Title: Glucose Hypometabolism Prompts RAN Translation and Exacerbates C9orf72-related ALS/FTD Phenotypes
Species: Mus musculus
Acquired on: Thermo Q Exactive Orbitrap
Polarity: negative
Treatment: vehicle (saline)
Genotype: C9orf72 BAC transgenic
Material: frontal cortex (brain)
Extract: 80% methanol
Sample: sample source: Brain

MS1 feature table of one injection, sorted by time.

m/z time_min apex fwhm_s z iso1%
305.011 10.53 1.4e5 7 - -
372.970 10.53 1.2e5 32 - -
194.906 10.53 1.2e5 17 - -
253.031 10.53 9.0e4 17 - -
173.957 10.53 6.1e4 15 - -
144.006 10.53 5.8e4 29 - -
247.990 10.53 4.9e4 5 - -
174.954 10.53 4.8e4 11 - -
122.976 10.53 4.8e4 16 - -
154.947 10.53 4.7e4 17 - -
382.996 10.53 4.2e4 15 - -
207.030 10.53 3.8e4 21 - -
286.050 10.53 3.6e4 8 - -
372.096 10.53 3.6e4 7 - -
431.091 10.53 3.4e4 11 - -
127.999 10.53 3.4e4 12 - -
83.025 10.53 3.1e4 53 - -
170.013 10.53 3.1e4 7 - -
307.102 10.53 2.7e4 5 - -
118.014 10.53 2.5e4 11 - -
109.029 10.53 2.3e4 11 - -
232.979 10.55 1.9e5 13 - -
140.072 10.55 9.5e4 30 - -
174.992 10.55 7.5e4 23 - -
234.033 10.55 6.9e4 23 - -
120.012 10.55 6.7e4 19 - -
143.046 10.55 5.1e4 29 - -
214.036 10.55 4.6e4 8 - -
110.976 10.55 4.0e4 8 - -
313.931 10.55 3.7e4 10 - -
281.015 10.55 3.6e4 11 - -
451.206 10.55 3.2e4 5 - -
99.045 10.55 2.7e4 8 - -
119.001 10.55 2.6e4 16 - -
310.078 10.55 2.5e4 5 - -
383.047 10.57 2.8e5 15 1 13
299.025 10.57 1.4e5 22 - -
365.036 10.57 9.3e4 12 - -
417.126 10.57 6.4e4 7 - -
157.087 10.57 5.9e4 56 - -
153.019 10.57 5.1e4 59 - -
405.091 10.57 4.6e4 5 - -
347.026 10.57 4.4e4 12 - -
166.054 10.57 4.3e4 19 - -
541.057 10.57 4.2e4 11 - -
160.061 10.57 4.1e4 37 - -
214.057 10.57 4.1e4 10 - -
523.154 10.57 4.0e4 5 - -
242.034 10.57 3.9e4 6 - -
356.114 10.57 3.6e4 8 - -
213.964 10.57 3.1e4 8 - -
250.986 10.57 3.0e4 23 - -
129.092 10.57 2.9e4 11 - -
155.035 10.57 2.8e4 16 - -
265.020 10.57 2.7e4 6 - -
170.082 10.57 2.6e4 16 - -
339.063 10.59 3.4e5 12 1 10
440.155 10.59 2.6e5 9 - -
387.078 10.59 2.0e5 7 - -
231.098 10.59 2.0e5 20 - -
341.109 10.59 1.7e5 27 - -
122.025 10.59 1.7e5 35 - -
401.057 10.59 1.5e5 15 - -
361.045 10.59 1.5e5 11 - -
255.019 10.59 1.3e5 17 1 29
184.061 10.59 1.1e5 31 - -
388.065 10.59 9.5e4 7 - -
395.012 10.59 7.9e4 16 - -
201.077 10.59 4.9e4 24 - -
877.158 10.59 4.7e4 7 - -
376.101 10.59 3.9e4 10 - -
161.057 10.59 3.7e4 19 - -
278.052 10.61 2.9e5 11 - -
99.006 10.61 2.2e5 21 - -
296.052 10.61 1.7e5 9 - -
156.991 10.61 1.4e5 25 - -
377.002 10.61 1.2e5 12 - -
321.130 10.61 8.9e4 14 - -
357.067 10.61 5.6e4 8 - -
87.020 10.61 4.4e4 17 - -
215.046 10.61 4.4e4 10 - -
175.061 10.61 4.3e4 22 - -
154.051 10.61 3.9e4 48 - -
150.056 10.61 3.2e4 22 - -
78.958 10.61 3.1e4 7 - -
150.020 10.61 3.0e4 19 - -
158.910 10.61 2.9e4 17 - -
119.069 10.61 2.7e4 16 - -
454.133 10.61 2.7e4 5 - -
429.104 10.63 2.8e5 8 1 12
556.164 10.63 2.4e5 12 1 22
190.051 10.63 1.0e5 11 - -
451.086 10.63 9.3e4 10 - -
356.103 10.63 5.5e4 14 - -
101.061 10.63 5.1e4 48 - -
186.039 10.63 3.5e4 13 - -
152.071 10.63 2.8e4 17 - -
369.016 10.65 5.3e4 9 - -
148.061 10.65 3.5e4 11 - -
86.025 10.65 3.4e4 35 - -
275.054 10.67 1.2e5 11 - -
364.985 10.67 7.9e4 19 - -
465.991 10.67 5.0e4 8 - -
150.002 10.67 3.8e4 21 - -
128.040 10.67 3.7e4 19 - -
215.993 10.67 3.5e4 7 - -
272.007 10.69 1.9e5 7 - -
288.909 10.69 1.7e5 10 - -
346.991 10.69 1.0e5 12 - -
287.911 10.69 6.5e4 10 - -
308.080 10.69 6.0e4 10 - -
151.051 10.69 5.8e4 34 - -
210.990 10.69 5.7e4 17 - -
218.030 10.69 5.2e4 14 - -
169.098 10.69 4.5e4 53 - -
344.075 10.69 4.3e4 8 - -
237.902 10.69 3.8e4 7 - -
159.056 10.69 3.6e4 11 - -
507.156 10.69 3.1e4 7 - -
124.988 10.69 2.5e4 14 - -
454.171 10.71 3.2e5 10 1 21
250.093 10.71 1.4e5 10 - -
181.966 10.71 9.6e4 10 - -
232.925 10.71 8.9e4 11 - -
698.078 10.71 8.8e4 8 - -
197.808 10.71 8.8e4 14 - -
278.069 10.71 8.3e4 8 - -
130.014 10.71 7.1e4 31 - -
239.899 10.71 6.9e4 6 - -
274.004 10.71 6.5e4 7 - -
182.013 10.71 6.0e4 8 - -
286.070 10.71 5.7e4 7 - -
104.063 10.71 5.4e4 11 - -
299.103 10.71 4.8e4 10 - -
312.908 10.71 4.8e4 7 - -
277.051 10.71 4.8e4 8 - -
343.091 10.71 4.7e4 7 - -
413.080 10.71 4.5e4 6 - -
183.035 10.71 4.2e4 8 - -
203.056 10.71 4.2e4 10 - -
138.860 10.71 3.5e4 13 - -
225.994 10.71 3.1e4 6 - -
140.012 10.73 2.4e5 8 - -
72.009 10.73 1.8e5 11 - -
217.063 10.73 1.4e5 7 - -
269.014 10.73 1.4e5 10 - -
212.928 10.73 1.4e5 10 - -
479.237 10.73 1.3e5 6 - -
181.038 10.73 1.3e5 8 - -
215.033 10.73 1.3e5 8 - -
106.039 10.73 1.2e5 10 - -
297.073 10.73 1.2e5 7 - -
330.919 10.73 1.1e5 10 - -
240.112 10.73 1.1e5 8 - -
161.994 10.73 1.0e5 7 - -
332.059 10.73 8.0e4 10 - -
285.986 10.73 7.6e4 8 - -
365.002 10.73 7.6e4 12 - -
104.007 10.73 7.2e4 8 - -
192.958 10.73 7.1e4 17 - -
176.826 10.73 6.4e4 7 - -
228.902 10.73 5.8e4 10 - -
131.957 10.73 5.8e4 8 - -
217.029 10.73 5.3e4 6 - -
431.142 10.73 4.8e4 7 - -
89.002 10.73 4.3e4 29 - -
213.017 10.73 4.2e4 16 - -
104.040 10.73 3.9e4 8 - -
332.916 10.73 3.9e4 7 - -
303.997 10.73 3.7e4 7 - -
71.014 10.75 2.8e5 13 - -
134.895 10.75 2.5e5 16 - -
210.065 10.75 2.5e5 8 - -
314.881 10.75 2.5e5 11 - -
131.082 10.75 2.4e5 8 - -
307.115 10.75 2.4e5 10 - -
244.023 10.75 2.1e5 10 - -
167.837 10.75 1.6e5 10 - -
169.834 10.75 1.6e5 10 - -
310.882 10.75 1.4e5 10 - -
311.883 10.75 1.2e5 8 - -
104.039 10.75 1.2e5 10 - -
446.151 10.75 1.1e5 8 - -
212.062 10.75 1.1e5 7 - -
313.880 10.75 1.0e5 10 - -
104.038 10.75 9.5e4 8 - -
316.878 10.75 9.0e4 10 - -
246.020 10.75 8.7e4 8 - -
581.231 10.75 8.1e4 6 - -
142.009 10.75 8.1e4 7 - -
160.842 10.75 6.5e4 6 - -
293.997 10.75 6.3e4 16 - -
329.015 10.75 5.2e4 13 - -
304.048 10.75 5.1e4 8 - -
163.040 10.75 5.0e4 46 - -
189.077 10.75 4.8e4 28 - -
242.007 10.75 4.7e4 7 - -
166.023 10.75 4.3e4 18 - -
315.877 10.75 3.9e4 8 - -
421.158 10.75 3.4e4 8 - -
146.046 10.77 2.8e5 10 - -
92.928 10.77 2.4e5 12 - -
294.993 10.77 2.3e5 14 - -
312.885 10.77 2.1e5 11 - -
94.925 10.77 1.9e5 11 - -
259.093 10.77 1.6e5 8 - -
83.014 10.77 1.5e5 12 - -
246.057 10.77 1.3e5 14 - -
245.007 10.77 1.2e5 11 - -
533.136 10.77 1.2e5 14 - -
313.004 10.77 1.2e5 13 - -
228.981 10.77 1.1e5 11 - -
133.014 10.77 9.3e4 80 - -
136.892 10.77 8.5e4 16 - -
171.831 10.77 8.0e4 8 - -
237.124 10.77 7.7e4 28 - -
176.056 10.77 7.7e4 11 - -
551.146 10.77 7.5e4 10 - -
223.997 10.77 7.1e4 11 - -
208.002 10.77 6.1e4 12 - -
132.030 10.77 6.1e4 44 - -
414.081 10.77 5.7e4 7 - -
229.083 10.77 5.6e4 10 - -
108.902 10.77 5.6e4 12 - -
183.006 10.77 4.8e4 10 - -
162.839 10.77 4.5e4 8 - -
296.099 10.77 4.5e4 7 - -
199.805 10.77 4.3e4 13 - -
172.025 10.77 4.3e4 21 - -
247.004 10.77 4.1e4 12 - -
215.056 10.77 3.8e4 12 - -
200.020 10.77 3.4e4 18 - -
115.015 10.77 3.1e4 35 - -
390.981 10.79 1.8e5 17 - -
152.996 10.79 9.6e4 14 - -
227.084 10.79 9.6e4 8 - -
156.912 10.79 7.0e4 24 - -
88.988 10.79 6.4e4 30 - -
214.997 10.79 6.2e4 14 - -
323.091 10.79 5.7e4 13 - -
167.035 10.79 4.4e4 32 - -
371.974 10.79 3.9e4 18 - -
257.176 10.79 3.6e4 38 - -
218.049 10.79 3.3e4 5 - -
180.991 10.79 3.3e4 10 - -
320.092 10.79 3.2e4 8 - -
586.178 10.81 1.9e5 10 - -
136.863 10.81 1.8e5 17 - -
502.010 10.81 1.7e5 11 - -
561.111 10.81 1.2e5 8 - -
378.104 10.81 1.2e5 10 - -
384.060 10.81 1.1e5 17 - -
243.027 10.81 1.0e5 10 - -
127.003 10.81 7.2e4 38 - -
139.007 10.81 5.6e4 22 - -
389.985 10.81 5.4e4 12 - -
302.055 10.81 4.1e4 20 - -
305.045 10.83 2.6e5 25 - -
471.070 10.83 1.9e5 11 - -
715.101 10.83 9.8e4 13 - -
172.001 10.83 9.2e4 19 - -
210.034 10.83 6.8e4 43 - -
520.021 10.83 6.7e4 6 - -
125.001 10.83 6.0e4 16 - -
450.030 10.83 5.2e4 6 - -
314.055 10.83 4.0e4 15 - -
204.999 10.83 3.4e4 11 - -
116.983 10.83 3.4e4 15 - -
155.071 10.83 2.9e4 15 - -
94.990 10.85 3.5e5 14 - -
382.033 10.85 3.4e5 10 1 8
688.172 10.85 1.8e5 8 1 30
229.002 10.85 1.1e5 18 - -
360.087 10.85 7.9e4 10 - -
96.973 10.85 7.0e4 8 - -
372.051 10.85 5.0e4 5 - -
96.995 10.85 4.5e4 13 - -
128.040 10.85 3.6e4 7 - -
155.005 10.85 3.4e4 11 - -
377.096 10.85 3.4e4 6 - -
379.015 10.87 1.1e5 13 - -
78.958 10.87 6.0e4 10 - -
423.033 10.87 4.3e4 10 - -
158.910 10.87 4.3e4 7 - -
616.060 10.87 3.5e4 5 - -
404.014 10.89 3.1e5 13 1 11
381.031 10.89 3.0e5 18 - -
556.093 10.89 1.3e5 10 1 28
86.516 10.89 1.2e5 11 - -
207.014 10.89 9.8e4 12 - -
565.099 10.89 9.7e4 10 - -
520.072 10.89 9.4e4 10 - -
77.016 10.89 7.8e4 10 - -
753.085 10.89 7.5e4 7 - -
444.033 10.89 6.8e4 12 - -
537.099 10.89 4.1e4 7 - -
77.015 10.89 3.6e4 10 - -
387.078 10.89 3.6e4 8 - -
567.096 10.89 3.5e4 5 - -
748.165 10.89 3.3e4 7 - -
383.047 10.91 3.4e5 24 - -
401.057 10.91 2.2e5 20 1 19
876.185 10.91 1.8e5 11 1 36
401.101 10.91 8.2e4 8 - -
542.114 10.91 7.8e4 7 - -
122.985 10.91 7.5e4 14 - -
143.071 10.91 7.4e4 57 - -
118.969 10.91 6.4e4 24 - -
587.081 10.91 6.0e4 10 - -
898.167 10.91 4.6e4 10 - -
171.077 10.91 4.3e4 11 - -
427.980 10.91 3.9e4 6 - -
399.041 10.91 3.7e4 11 - -
113.061 10.91 2.5e4 24 - -
78.919 10.93 1.7e5 8 - -
78.959 10.93 8.5e4 13 - -
228.064 10.93 8.1e4 13 - -
712.188 10.93 6.2e4 10 - -
154.087 10.93 5.0e4 52 - -
215.994 10.93 4.1e4 14 - -
78.957 10.93 3.5e4 14 - -
169.062 10.93 2.7e4 15 - -
130.998 10.93 2.5e4 6 - -
138.031 10.93 2.4e4 20 - -
227.201 10.93 2.2e4 12 - -
80.917 10.95 1.9e5 7 - -
249.055 10.95 1.4e5 13 - -
633.123 10.95 1.2e5 11 - -
428.058 10.95 1.2e5 14 - -
425.146 10.95 6.6e4 7 - -
119.039 10.95 4.4e4 12 - -
425.981 10.95 4.2e4 8 - -
269.962 10.97 2.1e5 12 - -
230.114 10.97 1.4e5 12 - -
268.930 10.97 1.0e5 11 - -
127.004 10.97 5.8e4 8 - -
384.050 10.97 4.3e4 19 - -
150.002 10.97 3.7e4 25 - -
321.046 10.97 3.6e4 13 - -
264.054 10.97 3.5e4 8 - -
155.035 10.97 3.5e4 7 - -
244.059 10.97 3.0e4 8 - -
134.025 10.97 2.3e4 19 - -
271.960 10.99 2.3e5 13 - -
78.919 10.99 2.2e5 7 - -
154.027 10.99 1.4e5 12 - -
254.882 10.99 1.2e5 12 - -
294.029 10.99 1.1e5 14 - -
125.900 10.99 9.1e4 12 - -
178.815 10.99 8.5e4 10 - -
140.919 10.99 6.7e4 11 - -
142.917 10.99 6.2e4 12 - -
176.817 10.99 5.5e4 8 - -
242.067 10.99 4.1e4 10 - -
222.765 10.99 4.1e4 6 - -
245.078 10.99 2.8e4 12 - -
207.030 10.99 2.5e4 16 - -
230.067 11.01 1.8e5 12 - -
334.126 11.01 1.4e5 13 - -
252.884 11.01 1.2e5 11 - -
836.205 11.01 5.3e4 8 - -
115.076 11.01 4.9e4 48 - -
217.083 11.01 3.5e4 8 - -
213.026 11.01 2.9e4 8 - -
243.077 11.01 2.3e4 10 - -
180.030 11.01 2.2e4 13 - -
675.122 11.03 6.6e4 12 - -
165.067 11.03 4.2e4 48 - -
72.574 11.03 3.6e4 8 - -
119.001 11.03 2.2e4 13 - -
593.144 11.05 1.3e5 11 1 25
304.061 11.05 6.6e4 19 - -
94.030 11.05 6.4e4 53 - -
333.049 11.05 5.8e4 14 - -
516.114 11.05 5.3e4 8 - -
127.897 11.05 4.5e4 23 - -
218.030 11.05 4.5e4 11 - -
87.020 11.05 4.0e4 16 - -
960.224 11.05 3.5e4 5 - -
109.029 11.05 3.3e4 7 - -
286.911 11.05 2.8e4 10 - -
128.046 11.05 2.4e4 13 - -
662.101 11.05 2.4e4 12 - -
489.142 11.07 2.7e5 12 1 23
498.104 11.07 2.3e5 11 1 20
496.088 11.07 1.9e5 10 - -
288.066 11.07 1.2e5 13 - -
796.226 11.07 1.1e5 8 1 35
168.836 11.07 7.0e4 7 - -
234.033 11.07 4.9e4 24 - -
256.991 11.07 3.7e4 23 - -
254.078 11.07 3.6e4 10 - -
86.025 11.07 2.8e4 13 - -
199.170 11.07 2.7e4 16 - -
312.937 11.07 2.7e4 8 - -
511.124 11.07 2.6e4 6 - -
163.004 11.07 2.5e4 11 - -
272.089 11.09 3.0e5 12 1 17
76.521 11.09 1.8e5 11 - -
431.091 11.09 1.4e5 14 - -
